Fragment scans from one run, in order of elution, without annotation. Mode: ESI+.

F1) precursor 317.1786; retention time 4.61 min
<299.1377, 100>
<81.0701, 94>
<93.0700, 92>
<299.1727, 86>
<282.1425, 80>
<107.0854, 68>
<264.1321, 67>
<95.0856, 64>
<285.1241, 64>
<179.0822, 63>

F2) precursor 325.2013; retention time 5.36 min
<149.0963, 100>
<307.1544, 98>
<205.1227, 90>
<159.1171, 79>
<217.1589, 71>
<308.1540, 70>
<107.0857, 68>
<289.1803, 68>
<179.1069, 62>
<187.1120, 61>

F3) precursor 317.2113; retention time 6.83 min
<299.1646, 100>
<299.2009, 90>
<317.2141, 84>
<119.0856, 79>
<147.1170, 77>
<105.0700, 74>
<243.1741, 70>
<91.0543, 69>
<271.1696, 66>
<145.1013, 66>

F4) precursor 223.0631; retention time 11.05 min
<223.0631, 100>
<78.7662, 32>
<78.7498, 29>
<93.3590, 29>
<78.7621, 27>
<209.0098, 27>
<78.7564, 24>
<152.1837, 22>

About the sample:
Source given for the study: Ocean Environmental Samples
Acquired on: Q Exactive
Method: Q Exactive
Data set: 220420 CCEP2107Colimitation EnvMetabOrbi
